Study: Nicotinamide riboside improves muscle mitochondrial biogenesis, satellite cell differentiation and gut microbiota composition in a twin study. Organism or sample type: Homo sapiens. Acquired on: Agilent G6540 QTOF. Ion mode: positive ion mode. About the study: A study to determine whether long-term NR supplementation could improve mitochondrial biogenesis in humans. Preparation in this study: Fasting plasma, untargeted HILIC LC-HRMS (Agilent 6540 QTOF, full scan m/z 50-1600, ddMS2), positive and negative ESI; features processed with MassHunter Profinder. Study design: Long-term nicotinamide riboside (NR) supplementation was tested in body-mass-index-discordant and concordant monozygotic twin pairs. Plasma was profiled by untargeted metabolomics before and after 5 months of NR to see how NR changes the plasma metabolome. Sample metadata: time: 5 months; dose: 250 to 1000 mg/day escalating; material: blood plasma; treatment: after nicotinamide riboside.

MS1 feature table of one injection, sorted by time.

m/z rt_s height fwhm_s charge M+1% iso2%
262.140 404 8.2e2 4 - - -
584.064 404 7.2e2 2 - - -
563.092 404 1.5e3 4 1 41 -
585.073 404 1.2e3 3 1 29 -
455.138 404 1.1e3 2 - - -
562.086 404 1.0e3 3 - - -
617.026 404 7.4e2 4 - - -
596.049 404 6.4e2 2 - - -
239.150 404 6.3e2 3 - - -
165.111 404 6.1e2 9 - - -
146.082 404 5.2e2 9 - - -
145.076 404 4.9e2 11 - - -
227.175 404 4.6e2 3 - - -
599.046 404 4.4e2 3 - - -
607.051 404 3.9e2 4 - - -
143.081 405 6.1e2 4 - - -
395.994 405 5.5e2 17 - - -
195.186 405 5.4e2 28 - - -
750.964 405 4.6e2 14 - - -
941.052 405 4.6e2 3 - - -
242.223 405 4.2e2 5 - - -
181.134 405 3.9e2 11 - - -
276.196 406 8.8e2 20 - - -
664.458 406 7.6e2 20 - - -
748.965 406 6.1e2 17 - - -
157.133 406 5.5e2 4 - - -
139.049 406 4.6e2 8 - - -
741.999 406 4.6e2 7 - - -
615.485 406 4.0e2 18 - - -
421.998 406 1.1e3 12 - - -
725.984 406 9.7e2 10 - - -
336.324 406 8.8e2 9 - - -
156.113 406 7.0e2 3 - - -
420.999 406 6.3e2 12 - - -
312.325 406 5.0e2 5 - - -
476.946 406 4.8e2 17 - - -
381.985 407 5.7e2 10 - - -
208.134 407 5.2e2 24 - - -
90.935 407 3.9e2 12 - - -
414.947 407 3.8e2 16 - - -
424.976 407 6.0e2 13 - - -
391.343 407 4.1e2 6 - - -
185.056 408 1.1e3 2 - - -
423.999 409 8.3e2 12 - - -
162.114 409 5.0e2 12 - - -
400.978 409 4.2e2 18 - - -
498.932 409 3.9e2 10 - - -
212.141 409 5.0e2 7 - - -
425.367 409 4.4e2 29 - - -
469.392 409 4.0e2 32 - - -
496.940 409 3.9e2 9 - - -
116.071 410 4.1e2 10 - - -
768.944 410 4.1e2 21 - - -
195.148 410 3.8e2 5 - - -
333.299 410 3.8e2 25 - - -
384.347 410 1.0e3 17 - - -
129.102 410 8.4e2 4 - - -
225.132 410 8.0e2 13 - - -
150.113 410 5.1e2 22 - - -
125.986 410 4.3e2 6 - - -
557.447 410 4.0e2 5 - - -
219.098 411 1.1e3 2 - - -
394.165 411 1.0e3 10 - - -
226.159 411 8.9e2 13 - - -
437.348 411 4.3e2 8 - - -
171.077 411 4.1e2 6 - - -
205.082 412 1.0e3 9 - - -
398.978 412 8.1e2 18 - - -
336.318 412 6.0e2 23 - - -
311.315 412 5.5e2 15 - - -
565.565 412 5.9e2 23 - - -
357.249 412 5.0e2 3 - - -
251.186 412 4.2e2 4 - - -
708.505 413 5.8e2 16 - - -
158.963 413 4.3e2 13 - - -
187.072 413 4.0e2 4 - - -
485.993 414 7.5e2 9 1 42 -
114.055 414 7.0e2 21 - - -
226.181 414 6.7e2 7 - - -
112.038 414 5.0e2 4 - - -
395.170 414 4.2e2 8 - - -
468.966 415 9.5e2 7 1 50 -
340.352 415 4.3e2 6 - - -
490.945 415 3.9e2 9 - - -
166.122 415 3.8e2 6 - - -
472.967 415 4.1e2 5 - - -
394.166 416 6.9e2 9 - - -
174.126 416 4.9e2 10 - - -
421.001 416 4.4e2 9 - - -
538.538 416 4.4e2 13 - - -
244.191 417 1.1e3 9 - - -
453.398 417 4.4e2 15 - - -
336.325 417 6.3e2 5 - - -
266.223 417 5.9e2 5 - - -
133.075 417 4.2e2 6 - - -
317.057 417 3.8e2 10 - - -
524.068 418 8.4e2 6 - - -
534.042 418 1.1e3 5 - - -
200.039 418 1.0e3 4 - - -
365.067 418 8.8e2 4 - - -
387.047 418 7.4e2 4 - - -
536.040 418 5.0e2 4 - - -
546.048 418 4.1e2 4 - - -
502.086 419 2.0e3 4 - - -
373.068 419 1.0e3 4 - - -
556.021 419 9.9e2 4 - - -
377.327 419 6.6e2 7 - - -
538.040 419 4.3e2 4 - - -
259.024 419 4.3e2 7 - - -
114.091 419 4.3e2 9 - - -
711.090 419 4.0e2 4 - - -
200.041 420 9.5e2 6 - - -
111.056 420 8.2e2 9 - - -
130.085 420 7.1e2 4 - - -
193.142 420 6.6e2 24 - - -
157.171 420 6.1e2 7 - - -
83.060 420 4.0e2 3 - - -
240.031 420 3.9e2 3 - - -
157.134 420 4.8e2 20 - - -
217.999 420 4.3e2 4 - - -
370.118 420 3.8e2 2 - - -
139.049 420 3.8e2 15 - - -
229.196 421 6.3e2 4 - - -
181.170 421 3.9e2 9 - - -
198.159 421 5.4e2 18 - - -
139.123 423 9.3e2 28 - - -
384.346 423 1.0e3 7 - - -
147.074 424 5.7e2 8 - - -
409.372 424 4.6e2 5 - - -
428.383 424 4.3e2 26 - - -
141.958 425 6.8e2 20 - - -
112.039 425 4.5e2 15 - - -
679.508 425 3.9e2 22 - - -
322.286 425 5.2e2 20 - - -
165.111 425 4.1e2 13 - - -
437.347 426 4.6e2 15 - - -
364.309 426 4.0e2 5 - - -
184.985 427 9.5e2 12 - - -
172.955 427 4.4e2 13 - - -
317.057 427 4.0e2 9 - - -
199.130 428 7.8e2 12 - - -
316.322 428 6.0e2 3 - - -
272.233 428 4.7e2 8 - - -
116.070 428 7.8e2 3 - - -
497.421 428 4.5e2 9 - - -
197.101 429 2.3e3 4 - - -
130.097 429 1.2e3 2 - - -
349.230 429 9.9e2 2 - - -
600.468 429 6.4e2 13 - - -
521.129 429 5.6e2 4 - - -
158.092 429 4.4e2 4 - - -
658.509 429 5.0e2 15 - - -
266.225 429 4.3e2 6 - - -
114.092 429 4.2e2 4 - - -
358.367 429 4.1e2 13 - - -
186.981 429 3.8e2 7 - - -
182.985 430 1.2e3 11 - - -
103.050 430 5.8e2 8 - - -
384.401 431 4.9e2 21 - - -
325.199 431 4.7e2 7 - - -
145.985 432 5.1e2 13 - - -
171.150 432 4.3e2 3 - - -
336.323 432 6.1e2 7 - - -
378.327 432 5.4e2 7 - - -
527.438 433 4.8e2 10 - - -
364.342 434 6.9e2 9 - - -
279.160 434 4.7e2 5 - - -
124.039 434 6.0e2 3 - - -
242.221 434 4.4e2 18 - - -
208.135 435 6.8e2 13 - - -
243.288 435 5.1e2 20 - - -
157.062 435 4.6e2 9 - - -
540.446 436 6.8e2 19 - - -
229.199 436 6.1e2 7 - - -
707.489 436 4.4e2 12 - - -
142.097 436 6.3e2 13 - - -
708.500 436 5.6e2 6 - - -
312.326 436 5.0e2 23 - - -
289.292 437 4.5e2 6 - - -
347.138 437 1.3e3 2 - - -
129.102 437 1.1e3 4 - - -
169.094 437 9.5e2 2 - - -
191.075 437 6.9e2 4 - - -
247.038 437 5.4e2 4 - - -
184.145 437 5.1e2 7 - - -
84.080 438 1.2e3 2 - - -
493.122 438 1.1e3 3 - - -
515.108 438 7.2e2 2 - - -
112.039 438 6.4e2 2 - - -
137.071 438 5.5e2 16 - - -
525.083 438 4.0e2 2 - - -
492.117 439 4.0e2 4 - - -
413.267 439 5.2e2 27 - - -
157.133 439 5.0e2 16 - - -
195.184 439 4.9e2 8 - - -
340.352 439 4.9e2 9 - - -
125.986 440 6.4e2 24 - - -
70.065 440 9.6e2 6 - - -
114.055 440 5.5e2 17 - - -
155.080 440 5.0e2 4 - - -
